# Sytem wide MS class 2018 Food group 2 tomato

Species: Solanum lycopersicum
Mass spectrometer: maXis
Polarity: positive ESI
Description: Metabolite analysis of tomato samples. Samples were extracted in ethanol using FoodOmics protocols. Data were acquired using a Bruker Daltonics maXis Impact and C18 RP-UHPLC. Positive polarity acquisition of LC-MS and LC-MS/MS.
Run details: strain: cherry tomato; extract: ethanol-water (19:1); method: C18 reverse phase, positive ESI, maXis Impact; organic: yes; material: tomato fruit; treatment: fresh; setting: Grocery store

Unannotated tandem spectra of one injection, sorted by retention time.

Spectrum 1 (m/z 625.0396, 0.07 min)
#m/e Relative
393.9721 23
455.9889 20
475.9938 26
477.9906 43
540.0059 109
558.0170 36
622.0287 1000
623.0320 176

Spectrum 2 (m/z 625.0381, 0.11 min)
#m/e Relative
393.9706 27
413.9783 21
455.9871 25
475.9935 29
477.9901 50
540.0059 121
558.0172 44
622.0288 1000
623.0316 180

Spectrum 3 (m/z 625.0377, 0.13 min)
#m/e Relative
393.9703 26
455.9878 26
475.9940 30
477.9894 50
540.0066 125
558.0165 48
622.0288 1000
623.0322 181

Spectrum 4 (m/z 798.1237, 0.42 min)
#m/e Relative
160.0766 1000
161.0796 131
177.1032 200
178.1051 25
622.0289 221
623.0294 30

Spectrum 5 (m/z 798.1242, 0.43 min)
#m/e Relative
160.0764 1000
161.0798 137
177.1033 133
178.1057 29
622.0287 210
623.0345 31

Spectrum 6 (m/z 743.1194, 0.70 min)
#m/e Relative
105.0697 126
122.0981 182
313.0824 29
539.9964 28
622.0309 1000
623.0333 113

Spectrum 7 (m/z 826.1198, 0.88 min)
#m/e Relative
146.0603 21
188.0711 262
189.0754 38
205.0985 117
206.1008 21
622.0284 1000
623.0320 180
624.0328 30

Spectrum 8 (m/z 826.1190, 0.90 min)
#m/e Relative
188.0712 288
189.0747 51
203.0536 28
205.0979 119
622.0291 1000
623.0327 179
624.0307 24

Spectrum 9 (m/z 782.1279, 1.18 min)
#m/e Relative
144.0818 1000
145.0835 142
161.1089 185
622.0306 222
623.0322 51

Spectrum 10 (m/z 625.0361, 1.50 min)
#m/e Relative
393.9705 30
413.9777 21
455.9890 20
475.9946 30
477.9897 44
540.0064 123
558.0173 46
622.0291 1000
623.0319 189

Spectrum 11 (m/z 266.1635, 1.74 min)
#m/e Relative
84.0812 34
112.1143 170
123.0450 1000
124.0460 56
129.1380 77
137.0608 57
165.0569 54
222.1125 271

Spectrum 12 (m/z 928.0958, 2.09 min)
#m/e Relative
185.0421 215
307.0788 1000
308.0833 243
309.0900 54

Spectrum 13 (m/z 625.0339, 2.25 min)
#m/e Relative
393.9711 25
455.9876 24
475.9942 26
477.9898 47
540.0062 117
558.0173 38
622.0292 1000
623.0319 187

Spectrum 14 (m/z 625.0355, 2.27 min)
#m/e Relative
393.9713 31
413.9771 22
415.9749 20
455.9907 26
475.9932 33
477.9898 50
540.0063 128
558.0178 42
622.0288 1000
623.0322 176

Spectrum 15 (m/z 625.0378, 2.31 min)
#m/e Relative
393.9712 23
455.9884 21
475.9942 31
477.9899 43
540.0058 120
558.0171 40
622.0286 1000
623.0317 184

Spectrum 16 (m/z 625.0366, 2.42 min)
#m/e Relative
393.9709 26
455.9886 26
475.9929 25
477.9893 43
540.0059 117
558.0170 39
622.0283 1000
623.0319 187

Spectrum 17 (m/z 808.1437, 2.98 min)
#m/e Relative
143.0739 38
158.0977 365
159.1024 71
170.0964 560
171.1000 128
177.0579 38
187.1235 1000
188.1253 181
441.1372 36
622.0300 104
623.0391 36

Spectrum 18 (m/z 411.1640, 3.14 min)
#m/e Relative
229.1255 44
377.0179 50
409.1829 441
411.1651 1000

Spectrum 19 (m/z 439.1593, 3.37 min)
#m/e Relative
153.1273 116
439.1583 1000

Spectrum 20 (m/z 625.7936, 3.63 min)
#m/e Relative
393.9693 46
457.2065 83
457.7073 58
477.9906 51
535.7615 198
536.2637 164
536.7664 43
540.0052 112
541.0078 89
558.0198 47
616.7906 41
622.0280 604
623.0315 1000
624.0342 167

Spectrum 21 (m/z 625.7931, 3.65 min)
#m/e Relative
393.9683 31
415.9744 37
475.9959 34
477.9917 80
478.9953 34
535.7618 30
536.2654 36
540.0048 113
541.0101 92
558.0209 36
559.0223 25
622.0300 548
623.0317 1000
624.0331 167

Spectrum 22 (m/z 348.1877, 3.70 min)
#m/e Relative
112.1132 35
123.0446 1000
124.0495 54
129.1417 23
137.0603 41
145.0574 28
165.0556 158
202.1083 73
222.1129 713
223.1210 37
293.1861 253
294.1880 89
303.0492 64

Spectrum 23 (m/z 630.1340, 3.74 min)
#m/e Relative
219.0199 105
303.0495 701
304.0539 146
324.0249 167
325.0340 176
331.1008 1000
332.1058 97
334.0637 164
377.0189 131
395.0291 221
419.0301 133
476.0790 67
487.0878 77
503.0533 88

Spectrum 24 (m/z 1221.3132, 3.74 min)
#m/e Relative
129.0547 33
147.0645 23
303.0510 1000
304.0537 175
305.0570 28
465.1044 130
466.1061 43
611.1619 33

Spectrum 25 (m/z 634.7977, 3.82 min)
#m/e Relative
145.0500 124
430.3363 107
457.2063 394
457.7085 194
535.7604 1000
536.2628 720
536.7649 212
544.7711 84
592.3844 201
610.3940 152
616.7861 198
617.2897 158
625.7939 193
626.2976 158

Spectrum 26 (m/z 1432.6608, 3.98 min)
#m/e Relative
145.0493 18
325.1011 15
412.3201 41
430.3370 23
592.3948 16
1030.5212 15
1048.5231 26
1049.5248 16
1090.5450 24
1372.5676 21
1372.6427 98
1373.6428 59
1374.6464 36
1432.6621 1000

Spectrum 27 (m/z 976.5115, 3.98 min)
#m/e Relative
255.2103 44
435.2755 47
545.3422 40
574.3755 97
592.3860 156
593.3865 60
634.3975 76
635.4003 51
652.3988 97
653.4230 29
916.4906 244
917.4974 102
918.5060 35
976.5128 1000

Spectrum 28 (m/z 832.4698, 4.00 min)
#m/e Relative
255.2110 100
435.2747 97
545.3500 111
574.3748 305
575.3767 111
592.3843 295
593.3876 107
634.3965 158
754.4377 889
755.4410 426
756.4458 103
814.4583 1000
815.4623 552
816.4651 130

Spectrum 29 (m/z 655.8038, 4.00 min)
#m/e Relative
273.2219 225
383.2946 207
412.3220 314
413.3235 154
430.3326 383
431.3356 181
472.3434 161
535.7620 185
536.2621 129
592.3842 1000
593.3885 617
594.3937 128
652.4060 773
653.4101 575

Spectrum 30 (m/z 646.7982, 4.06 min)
#m/e Relative
145.0498 172
457.2086 319
457.7092 160
526.7574 405
527.2567 266
535.7616 1000
536.2668 487
536.7617 170
565.7741 278
592.3840 281
616.7869 365
617.2895 381
617.7919 192
646.7975 433
